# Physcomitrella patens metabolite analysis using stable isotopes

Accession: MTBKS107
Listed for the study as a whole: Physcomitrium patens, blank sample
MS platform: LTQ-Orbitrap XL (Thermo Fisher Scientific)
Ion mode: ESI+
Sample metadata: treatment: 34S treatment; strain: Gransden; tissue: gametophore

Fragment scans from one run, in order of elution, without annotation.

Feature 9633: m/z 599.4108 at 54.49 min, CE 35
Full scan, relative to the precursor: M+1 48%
DOMINANT (over 33%)	582.4122 / 508.3365 / 507.3953
INTERMEDIATE (8 to 33%)	581.4793 / 564.4426 / 221.0928
MINOR (up to 8%)	494.4722 / 442.2875 / 441.3605 / 378.3052 / 377.3079 / 365.2668 / 237.1953 / 222.1481

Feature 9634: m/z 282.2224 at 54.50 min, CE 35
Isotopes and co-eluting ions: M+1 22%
DOMINANT (over 33%)	211.0769 / 134.0563
INTERMEDIATE (8 to 33%)	210.1473
MINOR (up to 8%)	170.0457 / 106.0905

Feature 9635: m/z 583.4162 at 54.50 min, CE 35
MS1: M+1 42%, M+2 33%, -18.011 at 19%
DOMINANT (over 33%)	565.4241 / 491.3753
INTERMEDIATE (8 to 33%)	547.3920 / 425.3372 / 377.2874 / 375.3604 / 221.1717
MINOR (up to 8%)	527.3391 / 477.3997 / 429.4014 / 385.3035 / 275.2886 / 247.2474 / 207.2017

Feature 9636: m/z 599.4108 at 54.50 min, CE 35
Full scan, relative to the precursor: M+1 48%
DOMINANT (over 33%)	583.4008 / 509.4084 / 508.4750
INTERMEDIATE (8 to 33%)	582.6808 / 565.5344 / 222.1275 / 221.1918
MINOR (up to 8%)	527.1185 / 521.3775 / 507.3309 / 443.3918 / 379.2218 / 366.3663 / 365.2122

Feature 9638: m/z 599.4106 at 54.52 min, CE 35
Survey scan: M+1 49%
DOMINANT (over 33%)	507.3431
INTERMEDIATE (8 to 33%)	582.5073 / 581.4428 / 508.4560 / 221.1379
MINOR (up to 8%)	563.3432 / 441.3471 / 391.2942 / 377.1677 / 365.2821 / 364.2015 / 299.2868 / 237.0579 / 233.1890

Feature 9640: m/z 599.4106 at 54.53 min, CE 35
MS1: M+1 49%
DOMINANT (over 33%)	582.4971 / 508.3508 / 507.3492
INTERMEDIATE (8 to 33%)	581.3932 / 564.4135 / 221.0800
MINOR (up to 8%)	563.3589 / 442.3652 / 392.3792 / 391.3032 / 378.3132 / 377.3356 / 365.3150 / 222.1664

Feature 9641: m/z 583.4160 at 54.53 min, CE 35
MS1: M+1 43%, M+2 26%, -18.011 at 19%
DOMINANT (over 33%)	565.5215 / 491.3661
INTERMEDIATE (8 to 33%)	547.3961 / 477.3145 / 425.3683 / 377.2346 / 375.3391 / 221.2229
MINOR (up to 8%)	415.3474 / 403.4471 / 391.3741 / 385.4360 / 247.2819 / 209.0991

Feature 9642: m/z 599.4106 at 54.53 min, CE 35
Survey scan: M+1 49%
DOMINANT (over 33%)	583.4918 / 509.3633 / 508.3599
INTERMEDIATE (8 to 33%)	582.7897 / 565.4747 / 222.1715 / 221.1957
MINOR (up to 8%)	507.2834 / 443.4607 / 393.3375 / 379.2742 / 300.2638 / 223.2468 / 209.2656

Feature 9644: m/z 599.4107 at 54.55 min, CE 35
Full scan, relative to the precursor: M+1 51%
DOMINANT (over 33%)	581.4182 / 507.3481
INTERMEDIATE (8 to 33%)	582.4494 / 508.3636 / 221.1171
MINOR (up to 8%)	563.3984 / 493.2871 / 441.3961 / 415.3300 / 391.4503 / 377.2448 / 299.2406 / 281.1328 / 209.1859

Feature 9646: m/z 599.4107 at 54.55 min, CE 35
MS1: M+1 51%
DOMINANT (over 33%)	582.4598 / 581.4031 / 508.3064 / 507.3749
INTERMEDIATE (8 to 33%)	564.3412 / 441.4224 / 391.4077 / 377.2441 / 365.3578 / 221.1853
MINOR (up to 8%)	563.4510 / 419.2589 / 378.3342 / 299.2211

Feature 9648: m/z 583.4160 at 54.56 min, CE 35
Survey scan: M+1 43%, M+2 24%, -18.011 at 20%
DOMINANT (over 33%)	565.4084 / 491.3370
INTERMEDIATE (8 to 33%)	547.3656 / 425.3098 / 415.4427 / 377.2821 / 375.2349 / 221.2476
MINOR (up to 8%)	527.3315 / 509.4221 / 477.2139 / 385.3079 / 261.1752 / 247.2178

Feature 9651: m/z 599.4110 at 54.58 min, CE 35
DOMINANT (over 33%)	581.4490 / 507.3058
INTERMEDIATE (8 to 33%)	221.1603
MINOR (up to 8%)	563.3430 / 493.2881 / 441.3314 / 391.1516 / 377.2297 / 373.2461 / 364.3007 / 299.2882 / 235.1461 / 233.2318 / 209.1905

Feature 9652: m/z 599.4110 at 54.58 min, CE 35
DOMINANT (over 33%)	582.4302 / 581.4102 / 508.3239 / 507.3442
INTERMEDIATE (8 to 33%)	564.4086 / 563.3860 / 441.2212 / 377.2264 / 221.1525
MINOR (up to 8%)	520.2237 / 442.3297 / 391.2990 / 299.1863 / 209.2361

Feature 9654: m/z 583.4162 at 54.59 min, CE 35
DOMINANT (over 33%)	565.4921 / 491.4652
INTERMEDIATE (8 to 33%)	547.4612 / 425.3354 / 377.3492 / 375.2620 / 221.2224
MINOR (up to 8%)	509.5057 / 477.3379 / 415.3577 / 391.2025 / 385.3623 / 365.2294 / 357.3386

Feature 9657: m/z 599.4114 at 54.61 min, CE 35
DOMINANT (over 33%)	581.3935 / 507.3351
INTERMEDIATE (8 to 33%)	563.5149 / 221.2460
MINOR (up to 8%)	493.2989 / 441.4187 / 431.3652 / 415.4114 / 391.3474 / 377.3040 / 365.3709 / 364.2696 / 299.2681 / 207.2633

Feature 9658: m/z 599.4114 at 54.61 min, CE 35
DOMINANT (over 33%)	582.4127 / 581.4406 / 508.4356 / 507.4089
INTERMEDIATE (8 to 33%)	564.4393 / 377.3026 / 365.3427 / 352.1946 / 221.1105
MINOR (up to 8%)	520.2874 / 392.3163 / 391.3353 / 378.2704 / 222.2084

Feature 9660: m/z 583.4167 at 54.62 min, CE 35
DOMINANT (over 33%)	565.3602 / 491.3676
INTERMEDIATE (8 to 33%)	377.2715 / 375.3681 / 221.1846
MINOR (up to 8%)	547.4697 / 509.2862 / 425.2697 / 403.3351 / 385.4167 / 357.2316 / 261.1452 / 247.2389 / 235.2448

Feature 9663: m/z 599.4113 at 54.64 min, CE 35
DOMINANT (over 33%)	581.3726 / 507.3652
INTERMEDIATE (8 to 33%)	563.4639 / 441.4032 / 221.2319
MINOR (up to 8%)	493.3815 / 419.2805 / 391.4125 / 377.2314 / 373.2800 / 364.2806 / 299.2151 / 281.2167 / 209.1105

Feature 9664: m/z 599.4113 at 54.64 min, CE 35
DOMINANT (over 33%)	582.3870 / 581.4006 / 508.4129 / 507.4157
INTERMEDIATE (8 to 33%)	564.4927 / 563.4343 / 391.4370 / 222.2058 / 221.1031
MINOR (up to 8%)	520.3490 / 441.4655 / 377.3031 / 365.3246 / 299.2768

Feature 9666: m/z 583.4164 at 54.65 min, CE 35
DOMINANT (over 33%)	565.3566 / 491.4431
INTERMEDIATE (8 to 33%)	547.4387 / 375.2679 / 221.1314
MINOR (up to 8%)	477.4324 / 425.4521 / 415.2803 / 385.3177 / 377.2992 / 301.2772 / 247.2141 / 209.1761 / 207.0671

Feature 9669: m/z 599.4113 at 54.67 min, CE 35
DOMINANT (over 33%)	581.3637 / 507.3348
INTERMEDIATE (8 to 33%)	563.4479 / 221.1193
MINOR (up to 8%)	489.4311 / 441.3669 / 431.3945 / 419.3381 / 391.3735 / 377.2965 / 365.3696 / 364.2801 / 299.1927 / 281.2685

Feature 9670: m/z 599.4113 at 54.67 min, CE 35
DOMINANT (over 33%)	582.3764 / 581.4039 / 508.3619 / 507.3982
INTERMEDIATE (8 to 33%)	564.5048 / 563.3561 / 391.4066 / 365.2443 / 222.1644 / 221.0939
MINOR (up to 8%)	442.3149 / 441.3212 / 392.4384 / 299.3179

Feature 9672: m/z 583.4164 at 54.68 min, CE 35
DOMINANT (over 33%)	565.3256 / 491.3207
INTERMEDIATE (8 to 33%)	547.4863 / 375.2859 / 221.0595
MINOR (up to 8%)	527.2614 / 509.2498 / 443.2855 / 425.3638 / 403.3941 / 385.2945 / 377.2384 / 357.3056 / 287.1212

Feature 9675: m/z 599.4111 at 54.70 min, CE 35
DOMINANT (over 33%)	581.3799 / 507.3517
INTERMEDIATE (8 to 33%)	563.4254 / 441.4193 / 391.3160 / 299.3330 / 221.2268
MINOR (up to 8%)	489.4564 / 431.2592 / 419.1806 / 377.4054 / 365.3331 / 281.1609 / 233.1934

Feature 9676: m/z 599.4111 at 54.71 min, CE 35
DOMINANT (over 33%)	582.3955 / 581.3690 / 508.3877 / 507.3807 / 221.1347
INTERMEDIATE (8 to 33%)	564.4431 / 563.4269 / 441.3206 / 419.3690 / 391.3296 / 378.2559 / 377.2428 / 365.2996 / 209.2423

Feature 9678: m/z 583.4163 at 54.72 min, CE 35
DOMINANT (over 33%)	565.3838 / 491.3906
INTERMEDIATE (8 to 33%)	403.2601 / 375.3644 / 221.1762
MINOR (up to 8%)	547.4966 / 509.3267 / 490.7642 / 425.4222 / 377.2283 / 365.2770 / 357.2885 / 247.2882 / 209.2572

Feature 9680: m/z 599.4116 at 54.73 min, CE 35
DOMINANT (over 33%)	581.3387 / 507.3425
INTERMEDIATE (8 to 33%)	582.5151 / 563.4395 / 508.4540 / 493.2394 / 441.3068 / 391.3210 / 377.2465 / 373.3008 / 365.3743 / 299.3114 / 221.1617 / 209.1714

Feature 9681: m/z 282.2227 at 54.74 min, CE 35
DOMINANT (over 33%)	211.1454 / 134.0909
INTERMEDIATE (8 to 33%)	210.1480
MINOR (up to 8%)	170.2028

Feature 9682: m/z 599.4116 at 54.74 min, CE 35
DOMINANT (over 33%)	582.5181 / 508.3054 / 507.2921
INTERMEDIATE (8 to 33%)	581.3932 / 564.4224 / 391.2731 / 378.3475 / 377.3860 / 222.2009 / 221.1205 / 209.1532
MINOR (up to 8%)	431.3591 / 392.3282 / 365.4407

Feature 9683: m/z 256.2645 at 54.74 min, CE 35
DOMINANT (over 33%)	116.1261 / 102.0626 / 88.0552
INTERMEDIATE (8 to 33%)	186.2171 / 172.2073 / 144.1799 / 130.1683
MINOR (up to 8%)	107.1353 / 95.0143 / 93.0125 / 85.1002 / 83.0594 / 81.0299 / 74.0808

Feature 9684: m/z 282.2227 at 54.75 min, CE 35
DOMINANT (over 33%)	212.1482 / 211.1599 / 135.0659 / 134.0734
INTERMEDIATE (8 to 33%)	210.1538
MINOR (up to 8%)	177.0651 / 171.1937 / 170.1107 / 106.0989

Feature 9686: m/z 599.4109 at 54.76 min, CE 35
DOMINANT (over 33%)	581.3916 / 507.3405 / 221.1640
INTERMEDIATE (8 to 33%)	582.5212 / 563.4008 / 508.4633 / 441.4633 / 431.4104 / 391.3760 / 383.3782 / 365.3261 / 299.2112 / 233.2682 / 209.2562

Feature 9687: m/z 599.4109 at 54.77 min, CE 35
DOMINANT (over 33%)	582.4503 / 581.4960 / 508.4304 / 507.5451
INTERMEDIATE (8 to 33%)	564.4581 / 563.5466 / 442.3420 / 432.3823 / 392.3651 / 378.3766 / 377.2781 / 365.3289 / 222.1337 / 221.1833

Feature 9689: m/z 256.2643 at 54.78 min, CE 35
DOMINANT (over 33%)	116.0702 / 102.0688 / 88.1101
INTERMEDIATE (8 to 33%)	172.1615 / 158.1622 / 144.1634 / 130.1542 / 97.0220 / 95.0945
MINOR (up to 8%)	111.0547 / 109.1311 / 100.0438 / 93.0491 / 74.0868

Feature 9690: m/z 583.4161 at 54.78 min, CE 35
DOMINANT (over 33%)	565.4155
INTERMEDIATE (8 to 33%)	547.4751 / 491.3957 / 403.3116 / 375.4269 / 221.0946
MINOR (up to 8%)	527.3883 / 509.3848 / 425.3156 / 385.4073 / 357.3633 / 287.3281 / 247.1630 / 207.1860

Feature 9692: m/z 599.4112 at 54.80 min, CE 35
DOMINANT (over 33%)	581.3449 / 507.2932 / 221.1816
INTERMEDIATE (8 to 33%)	582.5255 / 563.5018 / 508.4119 / 493.3932 / 441.2836 / 431.2935 / 391.3618 / 377.3482 / 365.2675 / 299.2931 / 233.1484

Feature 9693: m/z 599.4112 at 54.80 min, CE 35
DOMINANT (over 33%)	582.3850 / 508.2944 / 507.2913
INTERMEDIATE (8 to 33%)	581.4105 / 564.4899 / 442.3813 / 432.3505 / 392.2663 / 378.3707 / 377.3218 / 365.3423 / 222.1631 / 221.0483 / 209.2430

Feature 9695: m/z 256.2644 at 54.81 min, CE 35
DOMINANT (over 33%)	116.0661 / 102.0593 / 88.0966
INTERMEDIATE (8 to 33%)	186.1732 / 144.1401 / 130.0830 / 100.0343 / 97.0838
MINOR (up to 8%)	121.1585 / 111.1320 / 95.0862 / 84.9944 / 83.0789 / 81.0081

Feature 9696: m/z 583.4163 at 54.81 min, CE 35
DOMINANT (over 33%)	565.3510
INTERMEDIATE (8 to 33%)	491.3403 / 403.3295 / 375.3729 / 221.1870
MINOR (up to 8%)	547.3792 / 509.2961 / 425.2517 / 385.2504 / 357.2864 / 297.3051 / 261.2880 / 209.2583 / 203.0921

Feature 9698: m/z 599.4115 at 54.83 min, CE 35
DOMINANT (over 33%)	581.3691 / 507.3765 / 221.2702
INTERMEDIATE (8 to 33%)	582.4354 / 563.5237 / 508.3709 / 493.2977 / 441.2543 / 431.3881 / 391.3204 / 383.3739 / 377.3016 / 365.2792 / 299.2269

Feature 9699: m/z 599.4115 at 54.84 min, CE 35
DOMINANT (over 33%)	582.4736 / 581.5675 / 508.3401 / 507.2291 / 221.2029
INTERMEDIATE (8 to 33%)	564.3822 / 563.3720 / 542.3633 / 391.3141 / 378.4097 / 377.3691 / 374.3267 / 365.2939 / 222.0777

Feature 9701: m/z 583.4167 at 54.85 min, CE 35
DOMINANT (over 33%)	565.3688
INTERMEDIATE (8 to 33%)	547.4412 / 491.3386 / 403.2828 / 375.3002 / 221.1837
MINOR (up to 8%)	509.3864 / 385.4019 / 357.2599 / 301.2463 / 297.3044 / 275.3338 / 247.2955 / 209.1783

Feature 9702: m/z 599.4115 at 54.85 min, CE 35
DOMINANT (over 33%)	583.3151 / 509.3318
INTERMEDIATE (8 to 33%)	565.2180 / 508.1613 / 378.2695 / 223.2744 / 221.2163
MINOR (up to 8%)	543.4093 / 443.3389 / 391.4220 / 379.3346 / 376.9688 / 286.2761 / 222.0945

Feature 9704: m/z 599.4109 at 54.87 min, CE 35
DOMINANT (over 33%)	581.3752 / 507.3994 / 221.1423
INTERMEDIATE (8 to 33%)	582.3641 / 563.3178 / 541.4190 / 508.3242 / 493.4947 / 431.2866 / 391.1783 / 383.2344 / 377.2910 / 365.3444 / 209.2597

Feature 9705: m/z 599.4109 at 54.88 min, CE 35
DOMINANT (over 33%)	582.3786 / 581.4102 / 508.4727 / 507.3317 / 221.1201
INTERMEDIATE (8 to 33%)	564.4688 / 563.3693 / 432.4675 / 391.3553 / 378.2314 / 377.2440 / 365.2696 / 222.2162 / 209.2415

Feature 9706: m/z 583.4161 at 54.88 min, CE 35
DOMINANT (over 33%)	565.3792
INTERMEDIATE (8 to 33%)	547.3561 / 491.4536 / 403.3187 / 375.3215 / 221.2058
MINOR (up to 8%)	509.2717 / 425.3775 / 385.2322 / 357.3391 / 297.2535 / 283.1788 / 275.2263 / 209.2651

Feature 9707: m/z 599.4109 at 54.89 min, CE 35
DOMINANT (over 33%)	583.4271 / 509.4535
INTERMEDIATE (8 to 33%)	582.7455 / 565.5737 / 543.4874 / 508.5572 / 507.6675 / 433.4463 / 393.4789 / 379.3500 / 366.2749 / 222.2217 / 221.0993
MINOR (up to 8%)	391.4757

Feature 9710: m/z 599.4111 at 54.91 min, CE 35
DOMINANT (over 33%)	581.4698 / 507.3221 / 221.1618
INTERMEDIATE (8 to 33%)	582.5303 / 563.2641 / 508.4260 / 493.2303 / 441.3247 / 431.2613 / 391.3341 / 383.4302 / 377.3527 / 299.3218 / 209.2236

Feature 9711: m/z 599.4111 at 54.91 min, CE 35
DOMINANT (over 33%)	582.5244 / 581.6359 / 508.3565 / 507.4830
INTERMEDIATE (8 to 33%)	564.4947 / 392.2629 / 391.2764 / 378.3892 / 365.3455 / 299.1764 / 233.2428 / 222.1912 / 221.1177 / 209.1923

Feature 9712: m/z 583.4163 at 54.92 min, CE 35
DOMINANT (over 33%)	565.3831
INTERMEDIATE (8 to 33%)	547.3211 / 491.3851 / 403.3030 / 375.3928 / 221.2451
MINOR (up to 8%)	509.4284 / 385.3686 / 365.2538 / 357.2281 / 301.2521 / 297.2239 / 283.2819 / 235.2700

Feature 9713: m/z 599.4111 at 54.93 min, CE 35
DOMINANT (over 33%)	583.4076 / 509.3675 / 508.4090
INTERMEDIATE (8 to 33%)	582.5901 / 565.4589 / 521.3554 / 491.3176 / 443.3150 / 393.4271 / 379.2357 / 378.2574 / 223.2792 / 222.1038 / 221.1259

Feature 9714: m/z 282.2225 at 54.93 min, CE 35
DOMINANT (over 33%)	134.0828
INTERMEDIATE (8 to 33%)	211.1482
MINOR (up to 8%)	225.2051 / 212.0793 / 170.1204 / 135.1700

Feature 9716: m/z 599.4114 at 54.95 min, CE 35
DOMINANT (over 33%)	581.3814 / 507.3425
INTERMEDIATE (8 to 33%)	582.4185 / 563.5009 / 508.4127 / 441.2934 / 431.3008 / 417.2682 / 391.2762 / 377.4367 / 299.1487 / 221.1788
MINOR (up to 8%)	493.1799 / 233.2629

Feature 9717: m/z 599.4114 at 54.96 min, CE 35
DOMINANT (over 33%)	582.3747 / 581.4490 / 508.3881 / 507.3620 / 221.1511
INTERMEDIATE (8 to 33%)	564.5374 / 563.4918 / 442.2253 / 441.2907 / 391.3178 / 377.3693 / 365.3031 / 222.2474 / 209.1799

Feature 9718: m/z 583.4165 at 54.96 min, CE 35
DOMINANT (over 33%)	565.3790 / 491.3715
INTERMEDIATE (8 to 33%)	547.5078 / 375.2906 / 221.1875
MINOR (up to 8%)	509.2366 / 425.4355 / 403.4294 / 385.3972 / 365.2469 / 357.3211 / 287.3379 / 279.2508 / 209.2257

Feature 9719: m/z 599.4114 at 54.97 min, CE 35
DOMINANT (over 33%)	583.4502 / 509.4210 / 508.3557
INTERMEDIATE (8 to 33%)	565.5695 / 521.3376 / 507.3085 / 392.3600 / 222.1429 / 221.1992
MINOR (up to 8%)	417.4637 / 415.4083 / 391.3842 / 378.4368 / 300.2012

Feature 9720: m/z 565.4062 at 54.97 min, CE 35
DOMINANT (over 33%)	547.4404 / 473.4071 / 385.3242 / 357.2992 / 221.2192
INTERMEDIATE (8 to 33%)	509.4016 / 485.5284 / 365.2470 / 331.3620 / 299.2205 / 277.2543 / 209.1072 / 207.0187 / 185.1569

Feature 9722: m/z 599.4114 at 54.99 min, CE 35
DOMINANT (over 33%)	581.4046 / 507.3599
INTERMEDIATE (8 to 33%)	582.4382 / 563.4163 / 508.3895 / 391.2659 / 377.2867 / 365.3362 / 221.1724
MINOR (up to 8%)	493.3204 / 441.4859 / 431.3209 / 299.3404 / 209.2474

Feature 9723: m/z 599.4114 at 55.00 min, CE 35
DOMINANT (over 33%)	582.4423 / 581.5109 / 508.3703 / 507.3936
INTERMEDIATE (8 to 33%)	564.5255 / 563.5699 / 520.2547 / 391.3172 / 377.3659 / 365.3444 / 222.1466 / 221.1140
MINOR (up to 8%)	378.3262 / 299.2847

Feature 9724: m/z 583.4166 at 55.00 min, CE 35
DOMINANT (over 33%)	565.3346 / 491.3574
INTERMEDIATE (8 to 33%)	547.4424 / 403.3496 / 375.2585 / 221.1993
MINOR (up to 8%)	527.4089 / 509.3467 / 425.3051 / 385.3881 / 377.1570 / 357.4387 / 283.2426 / 223.2683
